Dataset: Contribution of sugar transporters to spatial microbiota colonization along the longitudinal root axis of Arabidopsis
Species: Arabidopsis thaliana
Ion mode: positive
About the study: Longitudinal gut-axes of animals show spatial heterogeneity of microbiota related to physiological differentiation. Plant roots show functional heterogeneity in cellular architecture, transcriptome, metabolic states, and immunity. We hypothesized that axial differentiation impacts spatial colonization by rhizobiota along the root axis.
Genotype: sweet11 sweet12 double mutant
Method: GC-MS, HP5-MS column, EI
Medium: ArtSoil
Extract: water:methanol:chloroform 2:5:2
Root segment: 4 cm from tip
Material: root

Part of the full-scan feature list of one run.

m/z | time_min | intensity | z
100.0 | 8.28 | 5.3e3 | -
89.0 | 8.28 | 3.4e3 | -
115.0 | 8.28 | 2.8e3 | -
61.0 | 8.28 | 2.0e3 | -
205.0 | 8.28 | 2.8e3 | -
231.0 | 8.31 | 1.4e3 | -
194.0 | 8.32 | 5.1e3 | 1
98.0 | 8.32 | 1.4e3 | -
193.0 | 8.32 | 1.3e3 | -
228.0 | 8.33 | 1.9e3 | -
89.6 | 8.33 | 1.8e3 | -
110.0 | 8.33 | 9.4e3 | -
336.0 | 8.33 | 5.3e3 | 1
241.0 | 8.33 | 2.6e3 | -
242.0 | 8.33 | 1.7e3 | -
226.9 | 8.33 | 1.6e3 | -
299.0 | 8.34 | 2.3e3 | -
144.0 | 8.36 | 2.0e3 | -
117.0 | 8.37 | 4.2e3 | -
217.0 | 8.37 | 3.0e3 | 1
142.0 | 8.41 | 1.3e3 | -
209.0 | 8.42 | 2.0e3 | 1
65.0 | 8.42 | 1.5e3 | -
190.1 | 8.42 | 9.3e3 | -
91.0 | 8.42 | 2.7e3 | -
80.0 | 8.42 | 2.4e3 | -
115.0 | 8.43 | 2.4e3 | -
114.0 | 8.44 | 1.5e3 | -
113.0 | 8.44 | 2.6e3 | -
100.0 | 8.45 | 3.4e3 | -
144.0 | 8.45 | 2.2e3 | -
219.0 | 8.45 | 1.8e3 | 1
158.0 | 8.45 | 1.4e3 | -
71.1 | 8.45 | 4.0e3 | -
146.0 | 8.45 | 3.0e3 | -
85.1 | 8.46 | 5.5e3 | -
99.1 | 8.46 | 1.9e3 | -
141.1 | 8.46 | 1.7e3 | -
84.0 | 8.46 | 1.9e3 | -
157.0 | 8.46 | 1.8e3 | -
159.0 | 8.46 | 1.4e3 | -
129.0 | 8.46 | 5.9e3 | -
145.0 | 8.46 | 3.1e3 | -
67.0 | 8.46 | 2.1e3 | -
173.1 | 8.46 | 1.5e3 | -
228.0 | 8.48 | 6.5e3 | 1
314.0 | 8.49 | 1.6e3 | -
70.0 | 8.49 | 3.1e3 | -
98.0 | 8.49 | 3.6e3 | -
125.1 | 8.49 | 3.0e3 | -
83.0 | 8.49 | 1.3e3 | -
211.1 | 8.50 | 2.1e3 | -
205.0 | 8.50 | 1.6e3 | -
171.1 | 8.50 | 4.8e3 | 1
97.0 | 8.50 | 2.0e3 | -
103.0 | 8.52 | 3.9e3 | -
186.1 | 8.52 | 3.1e3 | -
82.0 | 8.52 | 1.3e3 | -
115.9 | 8.57 | 1.5e3 | -
119.0 | 8.57 | 1.3e3 | -
133.0 | 8.57 | 8.5e3 | -
262.1 | 8.57 | 6.3e3 | -
117.0 | 8.57 | 3.6e3 | -
114.0 | 8.57 | 3.4e3 | -
87.0 | 8.57 | 2.8e3 | -
172.0 | 8.57 | 2.7e3 | -
263.1 | 8.57 | 2.1e3 | -
115.0 | 8.57 | 1.4e3 | -
188.0 | 8.57 | 1.9e3 | -
189.0 | 8.57 | 1.3e3 | -
128.0 | 8.58 | 2.8e3 | -
259.0 | 8.58 | 2.8e3 | 1
180.0 | 8.58 | 3.1e3 | -
201.2 | 8.61 | 4.2e3 | 1
100.0 | 8.62 | 2.9e3 | -
102.0 | 8.62 | 4.1e3 | -
232.1 | 8.62 | 4.1e3 | -
260.0 | 8.62 | 1.9e3 | 1
142.1 | 8.63 | 1.3e3 | -
128.0 | 8.64 | 4.5e3 | -
82.0 | 8.64 | 1.6e3 | -
173.1 | 8.64 | 5.9e3 | -
156.1 | 8.64 | 5.1e3 | -
99.1 | 8.64 | 3.8e3 | -
97.0 | 8.64 | 2.9e3 | -
155.0 | 8.64 | 2.6e3 | -
84.1 | 8.65 | 4.8e3 | -
83.0 | 8.65 | 2.4e3 | -
129.0 | 8.65 | 1.0e4 | -
104.0 | 8.65 | 1.0e4 | -
219.1 | 8.65 | 7.6e3 | -
113.0 | 8.65 | 7.2e3 | -
101.0 | 8.65 | 6.2e3 | -
217.1 | 8.65 | 4.6e3 | -
293.1 | 8.65 | 3.4e3 | -
220.1 | 8.65 | 3.0e3 | -
96.0 | 8.65 | 2.6e3 | -
86.0 | 8.65 | 2.2e3 | -
174.0 | 8.65 | 1.3e3 | -
203.0 | 8.66 | 9.5e3 | -
175.0 | 8.66 | 8.5e3 | -
70.1 | 8.66 | 8.0e3 | -
126.0 | 8.66 | 6.4e3 | -
373.1 | 8.66 | 6.4e3 | 1
102.0 | 8.66 | 5.8e3 | -
106.0 | 8.66 | 4.9e3 | -
163.9 | 8.66 | 4.7e3 | -
89.8 | 8.66 | 4.6e3 | -
88.0 | 8.66 | 2.9e3 | -
93.0 | 8.66 | 2.6e3 | -
112.0 | 8.66 | 1.9e3 | -
114.0 | 8.66 | 1.8e3 | -
295.1 | 8.66 | 1.7e3 | -
91.9 | 8.66 | 1.6e3 | -
294.1 | 8.66 | 1.3e3 | -
120.0 | 8.66 | 9.6e3 | -
161.0 | 8.66 | 7.2e3 | -
176.0 | 8.66 | 7.2e3 | -
297.1 | 8.66 | 6.9e3 | -
91.0 | 8.66 | 5.8e3 | -
387.1 | 8.66 | 5.2e3 | 1
138.9 | 8.66 | 4.9e3 | -
237.0 | 8.66 | 4.5e3 | 1
251.9 | 8.66 | 3.5e3 | -
296.2 | 8.66 | 2.8e3 | -
281.0 | 8.66 | 2.1e3 | -
162.0 | 8.66 | 2.0e3 | -
311.1 | 8.66 | 2.0e3 | -
98.0 | 8.66 | 1.6e3 | -
81.0 | 8.66 | 1.5e3 | -
187.0 | 8.66 | 1.5e3 | -
171.0 | 8.66 | 1.3e3 | -
143.0 | 8.66 | 2.8e3 | -
359.0 | 8.66 | 1.7e3 | -
215.0 | 8.66 | 1.5e3 | -
184.9 | 8.67 | 1.6e3 | -
111.0 | 8.67 | 1.5e3 | -
265.0 | 8.67 | 1.4e3 | -
280.1 | 8.68 | 1.6e3 | -
224.0 | 8.70 | 3.1e3 | -
254.1 | 8.70 | 2.7e3 | -
238.0 | 8.70 | 2.0e3 | -
175.0 | 8.70 | 1.4e3 | -
146.1 | 8.72 | 6.7e3 | -
144.0 | 8.72 | 2.1e3 | -
116.0 | 8.73 | 2.6e3 | -
173.0 | 8.73 | 1.1e4 | 1
129.0 | 8.73 | 5.2e3 | -
101.0 | 8.73 | 4.6e3 | -
85.0 | 8.73 | 3.8e3 | -
71.1 | 8.73 | 3.7e3 | -
156.9 | 8.73 | 1.5e3 | -
99.0 | 8.73 | 1.5e3 | -
113.0 | 8.74 | 1.4e3 | -
162.9 | 8.75 | 4.3e3 | 1
164.9 | 8.75 | 2.1e3 | -
155.0 | 8.76 | 1.0e4 | -
136.9 | 8.76 | 3.4e3 | -
120.9 | 8.76 | 1.4e3 | -
171.0 | 8.76 | 4.7e3 | -
68.0 | 8.78 | 2.6e3 | -
83.0 | 8.78 | 2.2e3 | -
280.1 | 8.78 | 1.4e3 | -
235.9 | 8.78 | 1.4e3 | -
211.1 | 8.79 | 5.1e3 | 1
265.0 | 8.79 | 1.4e3 | -
71.1 | 8.79 | 3.7e3 | -
224.0 | 8.79 | 1.3e3 | -
341.9 | 8.80 | 1.3e3 | -
341.0 | 8.80 | 3.1e3 | -
429.0 | 8.80 | 1.5e3 | -
231.1 | 8.82 | 4.8e3 | 1
180.0 | 8.83 | 9.1e3 | 1
136.0 | 8.83 | 4.8e3 | -
106.0 | 8.83 | 3.4e3 | -
85.0 | 8.84 | 2.8e3 | -
118.0 | 8.86 | 2.1e3 | -
129.0 | 8.86 | 1.8e3 | -
101.0 | 8.86 | 1.6e3 | -
219.1 | 8.87 | 8.4e3 | -
146.1 | 8.87 | 4.7e3 | -
132.0 | 8.87 | 3.5e3 | -
220.0 | 8.87 | 2.5e3 | -
86.0 | 8.87 | 1.5e3 | -
80.9 | 8.87 | 1.4e3 | -
232.1 | 8.87 | 2.9e3 | -
100.0 | 8.87 | 4.2e3 | -
170.0 | 8.87 | 1.4e3 | -
102.0 | 8.90 | 6.0e3 | -
146.0 | 8.91 | 1.3e3 | -
341.0 | 8.93 | 2.5e3 | -
429.0 | 8.93 | 1.4e3 | 1
156.1 | 8.93 | 3.1e3 | -
160.1 | 8.93 | 2.2e3 | -
71.1 | 8.94 | 2.7e3 | -
84.0 | 8.94 | 1.9e3 | -
85.0 | 8.94 | 3.3e3 | -
83.1 | 8.94 | 1.3e3 | -
203.0 | 9.00 | 1.6e3 | -
201.0 | 9.00 | 1.5e3 | -
117.0 | 9.00 | 6.9e3 | -
184.9 | 9.00 | 1.5e3 | 1
119.0 | 9.00 | 1.4e3 | -
112.0 | 9.01 | 3.8e3 | -
256.0 | 9.01 | 3.3e3 | 1
162.0 | 9.01 | 2.4e3 | -
132.0 | 9.01 | 1.9e3 | -
118.0 | 9.01 | 1.7e3 | -
145.0 | 9.01 | 1.3e3 | -
217.0 | 9.01 | 1.7e3 | -
101.0 | 9.02 | 1.3e3 | -
86.0 | 9.02 | 6.0e3 | -
100.0 | 9.02 | 4.0e3 | -
277.1 | 9.02 | 1.3e3 | -
276.1 | 9.02 | 3.9e3 | -
249.1 | 9.02 | 3.7e3 | -
250.1 | 9.02 | 1.7e3 | 1
87.0 | 9.02 | 1.3e3 | -
133.0 | 9.03 | 4.6e3 | -
85.0 | 9.03 | 1.9e3 | -
84.0 | 9.03 | 1.3e3 | -
172.0 | 9.03 | 4.7e3 | -
129.0 | 9.03 | 2.9e3 | -
173.0 | 9.03 | 2.5e3 | -
218.0 | 9.04 | 1.5e3 | -
111.0 | 9.04 | 1.4e3 | -
116.0 | 9.04 | 1.9e3 | -
113.0 | 9.04 | 1.3e3 | -
183.0 | 9.05 | 3.0e3 | -
156.1 | 9.05 | 3.0e3 | -
98.0 | 9.08 | 1.9e3 | -
325.0 | 9.09 | 8.0e3 | 1
431.1 | 9.10 | 5.7e3 | 1
116.0 | 9.11 | 3.6e3 | -
240.0 | 9.11 | 2.2e3 | 1
101.0 | 9.11 | 1.3e3 | -
111.0 | 9.13 | 1.4e3 | -
112.0 | 9.14 | 1.3e3 | -
71.1 | 9.14 | 1.0e4 | -
85.1 | 9.14 | 7.1e3 | -
113.1 | 9.14 | 4.6e3 | 1
83.0 | 9.14 | 2.8e3 | -
70.1 | 9.14 | 2.5e3 | -
84.1 | 9.14 | 2.4e3 | -
203.1 | 9.14 | 2.3e3 | -
86.0 | 9.14 | 1.6e3 | -
155.2 | 9.14 | 1.6e3 | -
201.0 | 9.14 | 1.4e3 | -
169.1 | 9.14 | 1.3e3 | -
99.1 | 9.14 | 2.3e3 | -
185.0 | 9.14 | 1.8e3 | 1
254.1 | 9.15 | 3.1e3 | 1
239.1 | 9.15 | 1.6e3 | -
180.0 | 9.16 | 2.7e3 | 1
129.0 | 9.19 | 3.0e3 | -
98.0 | 9.20 | 1.3e3 | -
340.9 | 9.21 | 1.2e3 | -
183.0 | 9.22 | 2.6e3 | -
221.0 | 9.22 | 1.3e3 | -
85.1 | 9.24 | 2.2e3 | -
71.1 | 9.24 | 3.1e3 | -
129.0 | 9.26 | 2.1e3 | -
227.1 | 9.27 | 8.6e3 | 1
202.0 | 9.27 | 2.0e3 | -
179.0 | 9.27 | 1.7e3 | -
144.0 | 9.27 | 1.7e3 | -
100.0 | 9.27 | 3.8e3 | -
186.0 | 9.27 | 1.3e3 | -
189.0 | 9.28 | 4.5e3 | 1
292.1 | 9.28 | 3.6e3 | 1
205.0 | 9.28 | 2.0e3 | 1
102.0 | 9.28 | 1.8e3 | -
183.0 | 9.29 | 1.4e3 | -
117.0 | 9.29 | 4.8e3 | -
119.0 | 9.29 | 1.7e3 | -
116.0 | 9.29 | 4.7e3 | -
103.0 | 9.29 | 4.1e3 | -
101.0 | 9.29 | 4.1e3 | -
340.9 | 9.30 | 2.4e3 | -
89.0 | 9.30 | 1.8e3 | -
222.0 | 9.31 | 1.6e3 | -
94.9 | 9.31 | 1.3e3 | -
199.0 | 9.32 | 1.5e3 | -
174.1 | 9.32 | 2.8e3 | -
285.1 | 9.33 | 5.1e3 | 1
86.0 | 9.33 | 2.3e3 | -
71.1 | 9.35 | 2.2e3 | -
113.0 | 9.35 | 2.2e3 | -
241.1 | 9.35 | 8.8e3 | 1
256.1 | 9.35 | 4.3e3 | -
99.0 | 9.35 | 4.0e3 | -
255.0 | 9.36 | 4.6e3 | -
257.0 | 9.36 | 1.4e3 | -
146.0 | 9.36 | 1.3e3 | -
245.0 | 9.37 | 9.6e3 | 1
143.0 | 9.37 | 1.7e3 | -
341.0 | 9.39 | 1.7e3 | 1
97.0 | 9.40 | 1.7e3 | -
199.0 | 9.41 | 1.4e3 | -
100.9 | 9.41 | 1.3e3 | -
103.0 | 9.42 | 4.5e3 | -
191.0 | 9.42 | 2.3e3 | 1
205.0 | 9.42 | 1.4e3 | -
193.0 | 9.44 | 1.5e3 | -
266.9 | 9.45 | 5.7e3 | -
129.0 | 9.45 | 1.9e3 | -
268.0 | 9.45 | 1.8e3 | -
281.0 | 9.46 | 7.6e3 | 1
355.1 | 9.46 | 6.6e3 | 1
443.1 | 9.46 | 4.2e3 | -
444.1 | 9.46 | 2.4e3 | -
445.1 | 9.46 | 1.6e3 | 1
217.0 | 9.46 | 2.1e3 | 1
225.0 | 9.49 | 1.6e3 | 1
132.0 | 9.51 | 9.4e3 | -
171.1 | 9.51 | 2.8e3 | -
143.0 | 9.51 | 2.3e3 | -
101.0 | 9.51 | 1.4e3 | -
172.1 | 9.51 | 1.3e3 | -
81.1 | 9.51 | 7.9e3 | -
67.1 | 9.51 | 7.5e3 | -
86.1 | 9.51 | 5.6e3 | -
153.1 | 9.51 | 2.4e3 | -
141.0 | 9.51 | 2.4e3 | -
187.0 | 9.51 | 2.0e3 | -
119.0 | 9.51 | 1.9e3 | -
61.0 | 9.51 | 1.9e3 | -
105.0 | 9.51 | 1.9e3 | -
185.1 | 9.51 | 1.6e3 | -
139.1 | 9.51 | 1.4e3 | -
90.0 | 9.51 | 1.4e3 | -
157.1 | 9.52 | 8.3e3 | 1
169.0 | 9.52 | 1.3e3 | -
240.0 | 9.53 | 2.1e3 | -
241.1 | 9.55 | 7.5e3 | 1
256.0 | 9.55 | 2.3e3 | 1
151.0 | 9.59 | 1.8e3 | -
91.0 | 9.60 | 4.3e3 | -
119.0 | 9.60 | 1.1e4 | 1
85.0 | 9.60 | 2.4e3 | -
208.9 | 9.60 | 1.5e3 | -
65.0 | 9.60 | 1.3e3 | -
117.0 | 9.60 | 9.8e3 | -
114.1 | 9.60 | 9.4e3 | -
131.0 | 9.60 | 9.2e3 | -
101.0 | 9.60 | 8.2e3 | -
132.0 | 9.60 | 8.1e3 | -
190.1 | 9.60 | 6.2e3 | -
72.1 | 9.60 | 6.0e3 | -
115.0 | 9.60 | 5.3e3 | -
174.0 | 9.60 | 4.8e3 | -
191.0 | 9.60 | 4.2e3 | -
208.0 | 9.60 | 4.0e3 | -
146.1 | 9.60 | 3.8e3 | -
163.0 | 9.60 | 3.8e3 | -
172.0 | 9.60 | 3.3e3 | -
89.0 | 9.60 | 2.6e3 | -
118.0 | 9.60 | 2.6e3 | -
70.0 | 9.60 | 2.6e3 | -
135.0 | 9.60 | 2.4e3 | -
71.0 | 9.60 | 2.1e3 | -
88.0 | 9.60 | 2.0e3 | -
202.0 | 9.60 | 1.8e3 | -
158.0 | 9.60 | 1.7e3 | -
113.0 | 9.60 | 1.4e3 | -
128.0 | 9.60 | 1.3e3 | -
175.0 | 9.60 | 1.3e3 | -
103.0 | 9.61 | 6.5e3 | -
221.1 | 9.61 | 5.7e3 | 1
217.1 | 9.61 | 4.4e3 | -
102.0 | 9.61 | 3.2e3 | -
86.0 | 9.61 | 2.4e3 | -
144.0 | 9.61 | 2.3e3 | -
173.0 | 9.61 | 2.0e3 | -
129.0 | 9.61 | 1.9e3 | -
159.0 | 9.61 | 1.5e3 | -
143.0 | 9.61 | 1.5e3 | -
104.0 | 9.61 | 1.3e3 | -
99.0 | 9.61 | 1.6e3 | -
221.0 | 9.65 | 3.7e3 | 1
230.0 | 9.65 | 2.7e3 | -
266.9 | 9.65 | 1.7e3 | 1
355.0 | 9.65 | 1.7e3 | -
84.0 | 9.65 | 1.4e3 | -
215.1 | 9.65 | 2.5e3 | -
281.0 | 9.65 | 2.3e3 | -
129.0 | 9.67 | 3.8e3 | -
146.1 | 9.69 | 1.3e3 | -
100.0 | 9.72 | 1.7e3 | -
194.0 | 9.72 | 1.4e3 | -
243.0 | 9.72 | 1.3e3 | 1
202.0 | 9.72 | 2.6e3 | 1
178.9 | 9.72 | 1.4e3 | -
157.0 | 9.75 | 3.6e3 | 1
111.0 | 9.75 | 3.2e3 | -
128.0 | 9.75 | 2.5e3 | -
115.0 | 9.76 | 2.3e3 | -
101.0 | 9.76 | 2.3e3 | -
247.0 | 9.76 | 2.4e3 | 1
116.0 | 9.76 | 2.0e3 | -
